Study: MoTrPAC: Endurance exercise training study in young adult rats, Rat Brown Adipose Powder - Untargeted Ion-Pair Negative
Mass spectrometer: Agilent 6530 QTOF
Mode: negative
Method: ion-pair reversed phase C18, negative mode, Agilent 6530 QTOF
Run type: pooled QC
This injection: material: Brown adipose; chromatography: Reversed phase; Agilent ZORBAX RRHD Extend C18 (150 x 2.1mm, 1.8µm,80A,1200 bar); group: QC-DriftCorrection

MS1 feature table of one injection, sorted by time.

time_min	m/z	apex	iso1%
11.23	241.011	2.6e3	-
11.23	128.950	2.4e3	-
11.23	822.127	2.3e3	-
11.24	115.921	8.3e3	-
11.24	951.133	6.7e3	61
11.24	63.993	5.4e3	-
11.24	1042.221	4.0e3	52
11.24	945.132	3.7e3	-
11.24	571.854	3.2e3	-
11.26	1146.068	7.9e3	45
11.26	162.983	2.2e3	-
11.28	1159.102	6.4e3	53
11.28	126.988	3.7e3	-
11.29	561.540	4.9e3	58
11.29	226.995	4.6e3	-
11.29	1108.624	3.0e3	171
11.29	125.984	2.9e3	-
11.29	186.983	2.7e3	-
11.31	1093.659	1.0e4	38
11.31	1097.632	6.3e3	97
11.31	207.011	2.9e3	-
11.33	546.077	8.0e3	43
11.33	1104.148	6.0e3	42
11.33	1104.649	3.9e3	37
11.33	1131.104	2.8e3	-
11.34	1014.152	5.1e3	-
11.34	941.125	3.3e3	65
11.39	1171.640	6.9e3	88
11.39	940.621	5.1e3	-
11.39	382.550	4.8e3	-
11.39	867.044	2.3e3	44
11.39	951.612	2.2e3	-
11.41	852.140	9.2e3	-
11.41	1183.133	5.3e3	76
11.41	999.316	4.8e3	51
11.41	1193.622	4.2e3	112
11.41	889.027	2.9e3	-
11.41	886.061	2.8e3	-
11.41	908.046	2.3e3	-
11.43	1064.999	6.5e3	30
11.43	982.023	2.3e3	-
11.44	1149.976	3.7e3	32
11.46	339.301	3.8e3	31
11.46	415.211	2.3e3	-
11.48	399.321	6.5e3	26
11.48	402.297	6.3e3	25
11.48	719.905	2.7e3	-
11.49	937.058	8.5e3	32
11.49	915.075	7.7e3	33
11.49	1022.035	5.9e3	33
11.49	549.168	3.7e3	-
11.49	1191.991	2.6e3	43
11.49	685.133	2.3e3	-
11.51	852.091	9.1e3	35
11.51	1107.012	4.3e3	30
11.51	432.181	3.6e3	-
11.51	780.122	2.7e3	21
11.51	1041.329	2.3e3	49
11.53	1055.346	4.2e3	50
11.54	366.265	9.9e3	23
11.54	369.241	2.8e3	-
11.58	818.013	5.1e3	61
11.58	637.288	2.4e3	-
11.59	866.156	4.7e3	39
11.64	1122.187	1.2e4	47
11.64	343.260	3.2e3	36
11.66	1144.170	5.0e3	50
11.66	560.592	2.9e3	40
11.66	1166.150	2.6e3	48
11.68	168.990	6.9e3	-
11.68	477.184	6.8e3	15
11.69	212.979	1.2e4	-
11.74	784.149	9.2e3	37
11.74	357.313	3.3e3	33
11.74	1104.176	2.4e3	30
11.76	756.183	3.3e3	41
11.81	725.117	6.4e3	60
11.81	485.335	3.2e3	30
11.84	486.876	7.6e3	-
11.84	822.133	3.7e3	36
11.84	259.002	2.9e3	-
11.89	180.990	3.5e3	-
11.93	244.986	5.2e3	-
11.96	1081.720	3.8e3	-
11.96	343.260	3.3e3	-
12.01	880.176	2.5e3	36
12.03	401.899	6.5e3	-
12.03	826.786	6.2e3	-
12.03	357.312	4.0e3	-
12.03	996.742	3.9e3	-
12.04	571.854	7.4e3	-
12.04	1166.698	2.8e3	-
12.06	741.809	6.7e3	-
12.06	231.944	4.0e3	-
12.08	656.832	6.5e3	-
12.08	911.764	4.2e3	-
12.09	141.017	3.0e3	-
12.11	432.272	7.1e3	35
12.11	990.726	2.9e3	-
12.12	735.792	4.6e3	-
12.12	465.989	3.1e3	-
12.12	143.991	2.5e3	-
12.14	381.011	6.4e3	14
12.14	301.982	3.4e3	-
12.14	387.027	2.3e3	-
12.16	310.904	6.4e3	-
12.16	858.132	5.4e3	37
12.16	383.985	3.9e3	-
12.16	559.819	3.1e3	-
12.16	457.000	2.6e3	-
12.16	459.971	2.3e3	-
12.16	770.200	2.2e3	41
12.17	219.978	9.4e3	-
12.17	299.007	6.1e3	12
12.17	222.952	5.4e3	-
12.17	374.995	5.3e3	-
12.17	377.968	3.3e3	-
12.19	474.843	2.7e3	-
12.19	899.729	2.6e3	-
12.21	644.798	3.5e3	-
12.21	729.775	3.1e3	-
12.21	814.752	2.5e3	-
12.21	984.707	2.4e3	-
12.22	395.882	7.9e3	-
12.22	480.860	4.1e3	-
12.26	565.838	5.7e3	-
12.26	389.241	4.7e3	28
12.27	848.151	2.4e3	52
12.29	427.355	2.8e3	-
12.31	430.328	5.4e3	-
12.31	386.230	2.7e3	-
12.34	820.769	4.0e3	-
12.34	276.992	2.7e3	-
12.36	210.151	8.1e3	-
12.36	650.815	4.8e3	-
12.36	905.746	3.5e3	-
12.37	408.056	4.0e3	-
12.37	343.260	2.4e3	-
12.39	990.724	2.9e3	-
12.39	1075.702	2.8e3	-
12.41	509.037	2.5e3	-
12.46	872.148	3.3e3	38
12.46	1009.104	2.8e3	37
12.46	748.154	2.3e3	36
12.47	414.261	1.0e4	31
12.47	924.127	3.2e3	35
12.47	1094.082	2.4e3	-
12.49	537.030	2.5e3	-
12.52	373.011	2.6e3	-
12.52	431.023	2.3e3	-
12.54	479.025	2.5e3	-
12.54	417.015	2.2e3	-
12.57	487.021	2.8e3	-
12.57	481.016	2.7e3	-
12.57	294.983	2.6e3	-
12.57	415.014	2.3e3	-
12.57	555.032	2.2e3	-
12.59	230.987	2.7e3	-
12.61	459.028	2.3e3	-
12.62	451.032	3.0e3	-
12.62	485.027	2.5e3	-
12.64	597.247	4.9e3	35
12.64	599.261	4.1e3	28
12.64	760.478	3.3e3	47
12.64	510.253	3.3e3	39
12.64	495.029	3.2e3	-
12.64	473.025	2.5e3	-
12.64	682.223	2.2e3	-
12.66	484.375	2.6e3	-
12.67	454.051	3.1e3	-
12.67	465.021	2.8e3	-
12.67	419.018	2.4e3	-
12.67	483.023	2.2e3	-
12.69	557.037	2.6e3	-
12.69	547.030	2.3e3	-
12.69	435.020	2.2e3	-
12.69	299.003	2.2e3	-
12.71	455.016	4.0e3	-
12.71	531.020	3.4e3	-
12.72	423.011	3.9e3	-
12.72	513.027	3.4e3	-
12.72	449.022	2.8e3	-
12.74	577.031	3.1e3	-
12.74	479.022	2.7e3	-
12.76	447.024	2.8e3	-
12.76	573.036	2.4e3	-
12.76	551.035	2.3e3	-
12.77	497.021	3.5e3	-
12.77	599.029	2.4e3	-
12.79	1160.679	2.5e3	-
12.79	339.006	2.2e3	-
12.81	479.028	2.9e3	-
12.81	535.032	2.4e3	-
12.81	417.020	2.2e3	-
12.81	457.023	2.2e3	-
12.82	513.024	3.8e3	-
12.82	543.039	3.1e3	-
12.82	625.034	2.5e3	-
12.82	567.022	2.3e3	-
12.82	759.034	2.2e3	-
12.84	864.181	1.0e4	30
12.84	886.162	3.4e3	43
12.84	499.022	3.1e3	-
12.84	405.017	3.0e3	-
12.84	549.021	2.9e3	-
12.84	435.015	2.8e3	38
12.84	459.015	2.4e3	-
12.86	469.025	4.4e3	-
12.86	577.035	2.9e3	-
12.86	415.017	2.6e3	-
12.86	387.022	2.4e3	-
12.86	689.030	2.3e3	-
12.87	563.027	3.7e3	-
12.87	437.023	3.5e3	-
12.87	467.017	3.3e3	41
12.87	493.029	3.2e3	30
12.87	461.023	3.0e3	-
12.87	465.018	2.9e3	-
12.87	433.016	2.7e3	-
12.87	631.028	2.6e3	-
12.87	425.339	2.5e3	-
12.87	431.288	2.4e3	-
12.89	509.028	3.1e3	-
12.89	475.023	3.0e3	-
12.89	673.038	2.3e3	-
12.91	441.011	2.8e3	-
12.91	400.246	2.7e3	-
12.91	651.040	2.6e3	-
12.91	623.044	2.5e3	-
12.91	667.039	2.3e3	-
12.92	477.028	2.9e3	-
12.92	451.021	2.4e3	-
12.94	479.022	2.8e3	45
12.94	503.023	2.4e3	-
12.94	445.020	2.3e3	-
12.96	483.027	3.2e3	-
12.96	481.022	3.1e3	-
12.96	593.034	2.7e3	-
12.96	427.018	2.3e3	-
12.96	715.038	2.2e3	-
12.97	441.004	3.1e3	-
12.97	671.032	2.8e3	-
12.97	447.019	2.6e3	-
12.97	471.021	2.4e3	-
12.99	533.032	3.5e3	46
12.99	585.029	3.2e3	-
12.99	557.034	2.9e3	-
12.99	449.015	2.7e3	-
12.99	465.023	2.7e3	-
12.99	693.037	2.5e3	-
12.99	656.052	2.3e3	-
12.99	440.225	2.3e3	-
13.01	558.327	4.8e3	43
13.01	473.012	4.1e3	-
13.01	501.025	3.9e3	43
13.01	428.277	3.2e3	-
13.01	695.030	3.1e3	-
13.01	591.036	3.0e3	-
13.01	421.010	2.7e3	-
13.01	477.019	2.6e3	-
13.01	1023.118	2.4e3	-
13.02	487.020	5.2e3	-
13.02	519.025	4.3e3	-
13.02	563.033	3.7e3	-
13.02	507.023	3.2e3	-
13.02	517.026	3.2e3	-
13.02	585.035	2.5e3	-
13.02	461.017	2.5e3	-
13.04	525.028	3.3e3	-
13.04	439.015	2.3e3	-
13.06	485.016	3.7e3	-
13.06	681.028	2.7e3	-
13.06	489.023	2.4e3	-
13.06	368.999	2.4e3	-
13.06	546.038	2.3e3	-
13.07	547.032	3.9e3	-
13.07	531.025	3.7e3	-
13.07	605.033	3.6e3	54
13.07	639.038	3.3e3	-
13.07	527.032	3.2e3	-
13.07	573.033	3.2e3	-
13.07	445.011	2.5e3	-
13.07	811.042	2.3e3	-
13.07	401.012	2.2e3	-
13.09	613.028	3.7e3	-
13.09	505.021	3.6e3	-
13.09	541.032	3.5e3	-
13.09	332.183	2.9e3	-
13.09	439.008	2.6e3	-
13.09	343.260	2.6e3	-
13.09	542.334	2.2e3	-
13.11	143.108	6.6e3	-
13.11	401.339	4.4e3	-
13.11	551.031	4.4e3	-
13.11	529.025	3.9e3	-
13.11	496.276	3.5e3	-
13.11	699.041	3.4e3	-
13.11	751.044	2.9e3	-
13.11	433.012	2.6e3	-
13.11	660.032	2.2e3	-
13.11	544.030	2.2e3	-
13.12	251.096	8.6e3	-
13.12	385.271	5.1e3	-
13.12	591.025	3.9e3	-
13.12	533.025	3.5e3	-
13.12	549.023	3.3e3	-
13.12	409.002	2.2e3	-
13.12	640.036	2.2e3	-
13.12	431.017	2.2e3	-
13.14	623.037	2.9e3	-
13.14	797.052	2.6e3	-
13.14	624.038	2.4e3	-
13.16	498.290	4.9e3	27
13.16	589.028	4.7e3	-
13.16	593.028	3.9e3	53
13.16	561.029	3.7e3	-
13.16	557.025	3.0e3	-
13.16	817.042	2.7e3	-
13.16	453.015	2.6e3	-
13.17	378.154	4.7e3	-
13.17	565.031	4.5e3	-
13.17	543.028	4.1e3	-
13.17	515.024	3.7e3	-
13.17	535.022	3.6e3	-
13.17	523.023	3.4e3	-
13.17	553.030	3.0e3	-
13.17	573.022	3.0e3	-
13.17	375.180	2.8e3	-
13.17	471.011	2.7e3	-
13.17	451.016	2.5e3	-
13.17	425.006	2.2e3	-
13.19	591.033	3.7e3	-
13.19	603.038	3.5e3	-
13.19	819.039	2.4e3	-
13.21	683.039	3.9e3	-
13.21	465.016	3.3e3	-
13.21	557.032	3.0e3	-
13.21	457.014	2.8e3	-
13.21	807.041	2.5e3	-
13.21	696.037	2.2e3	-
13.22	537.021	5.2e3	40
13.22	739.034	3.0e3	-
13.24	597.032	4.2e3	62
13.24	511.017	3.5e3	-
13.24	401.006	2.3e3	-
13.24	869.056	2.3e3	-
13.24	582.033	2.3e3	-
13.24	576.034	2.3e3	-
13.24	592.031	2.2e3	-
13.24	654.050	2.2e3	-
13.26	505.018	3.6e3	-
13.26	847.054	2.8e3	-
13.26	602.032	2.7e3	-
13.26	477.019	2.4e3	-
13.26	570.025	2.4e3	-
13.26	648.045	2.2e3	-
13.27	579.029	5.0e3	50
13.27	725.037	3.6e3	-
13.27	541.022	3.3e3	-
13.27	821.042	2.9e3	-
13.27	483.010	2.9e3	-
13.27	604.029	2.5e3	-
13.27	588.031	2.4e3	-
13.27	481.012	2.3e3	-
13.29	595.029	4.9e3	-
13.29	627.031	4.8e3	-
13.29	563.024	4.1e3	-
13.29	545.027	4.0e3	-
13.29	573.023	3.5e3	-
13.29	767.045	3.5e3	-
13.29	517.019	3.3e3	-
13.29	571.029	2.9e3	-
13.29	489.012	2.9e3	-
13.29	503.012	2.9e3	-
13.29	594.033	2.3e3	-
13.29	652.033	2.2e3	-
13.29	419.004	2.2e3	-
13.29	459.006	2.2e3	-
13.31	551.025	4.4e3	-
13.31	749.048	4.1e3	-
13.31	559.032	4.0e3	-
13.31	557.021	3.6e3	-
13.31	521.022	3.6e3	-
13.31	533.017	3.4e3	-
13.31	914.195	3.3e3	-
13.31	809.038	3.2e3	-
13.31	936.236	2.6e3	66
13.32	659.033	5.2e3	-
13.32	741.039	5.1e3	-
13.32	623.028	4.6e3	-
13.32	613.032	4.3e3	-
13.32	515.024	3.5e3	-
13.32	491.011	3.2e3	-
13.32	509.019	2.9e3	-
13.32	688.050	2.2e3	-
13.34	679.042	4.8e3	-
13.34	621.034	4.1e3	-
13.34	803.046	2.9e3	-
13.34	574.025	2.2e3	-
13.36	613.025	5.1e3	-
